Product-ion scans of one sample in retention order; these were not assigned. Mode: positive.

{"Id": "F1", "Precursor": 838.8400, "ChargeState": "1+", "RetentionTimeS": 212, "ions": [[90.9770,24],[158.9637,46],[226.9508,100],[362.9250,4]]}

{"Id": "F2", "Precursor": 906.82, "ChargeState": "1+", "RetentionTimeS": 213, "ions": [[90.9770,22],[158.9637,40],[226.9508,100],[362.9246,8]]}

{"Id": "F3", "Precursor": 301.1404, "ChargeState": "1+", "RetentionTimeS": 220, "ions": [[96.9221,2],[164.9200,55],[164.9295,26],[186.9115,64],[232.9070,3],[245.0779,13],[254.8986,5],[269.0435,4],[283.0590,4],[301.1401,100]]}

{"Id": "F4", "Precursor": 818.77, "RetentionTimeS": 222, "ions": [[90.9769,5],[106.9506,12],[122.9243,100],[158.9636,7],[174.9375,20],[190.9114,31],[206.8855,3],[226.9508,12],[242.9247,49],[258.8985,42],[274.8723,9]]}

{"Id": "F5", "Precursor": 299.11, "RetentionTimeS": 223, "ions": [[179.0786,1],[211.0571,12],[225.0728,5],[271.0780,8],[299.1090,100]]}

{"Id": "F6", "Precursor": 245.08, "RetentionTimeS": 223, "ions": [[60.0814,20],[90.9769,20],[108.9488,28],[126.0524,47],[141.0477,100],[142.0510,11],[143.0311,41],[156.0623,8],[200.1210,38],[201.1250,5],[203.0520,38],[204.0550,4],[205.0677,16],[210.0731,11]]}

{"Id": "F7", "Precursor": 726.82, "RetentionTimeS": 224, "ions": [[90.9769,31],[106.9507,28],[122.9244,69],[124.9225,8],[158.9637,34],[174.9375,44],[190.9114,15],[226.9509,70],[242.9247,100],[243.9282,3],[244.9226,5],[258.8986,22],[362.9244,6],[378.8980,7]]}

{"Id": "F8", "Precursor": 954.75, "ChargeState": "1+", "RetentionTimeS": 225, "ions": [[90.9770,8],[106.9507,18],[122.9244,100],[158.9638,8],[174.9376,30],[190.9115,32],[206.8854,4],[226.9509,24],[242.9248,83],[258.8987,69],[274.8724,12],[378.8990,7],[394.8735,6],[446.8862,5]]}

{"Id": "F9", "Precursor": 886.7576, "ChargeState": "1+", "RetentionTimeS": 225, "ions": [[90.9769,7],[106.9507,16],[122.9244,100],[158.9637,9],[174.9375,29],[190.9114,33],[206.8855,4],[226.9509,18],[242.9248,65],[258.8986,59],[274.8725,11],[378.8989,4]]}

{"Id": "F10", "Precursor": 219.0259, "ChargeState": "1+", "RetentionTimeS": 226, "ions": [[82.9453,7],[97.0287,4],[117.0423,16],[118.0862,4],[133.0369,71],[146.0684,100],[148.8650,4],[160.0841,11],[161.0919,11],[176.1154,26],[177.0882,5],[179.0676,4],[179.1040,6],[219.0256,6]]}

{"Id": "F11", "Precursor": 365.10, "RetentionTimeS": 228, "ions": [[90.9770,12],[92.9812,2],[143.0312,2],[158.9636,2],[185.0416,2],[203.0520,38],[204.0557,2],[204.0837,10],[210.0732,2],[244.0785,4],[246.0941,18],[276.1047,2],[330.1146,4],[365.1034,100]]}

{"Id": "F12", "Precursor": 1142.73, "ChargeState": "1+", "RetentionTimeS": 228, "ions": [[90.9769,8],[106.9507,15],[122.9244,43],[158.9637,13],[174.9376,28],[190.9115,11],[226.9509,39],[242.9249,100],[258.8987,32],[362.9246,10],[378.8990,21],[394.8732,8],[430.9137,8],[446.8870,11]]}

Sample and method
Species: Aspergillus wentii
Mass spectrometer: Q Exactive
Data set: FAC-MS A terreus
Repository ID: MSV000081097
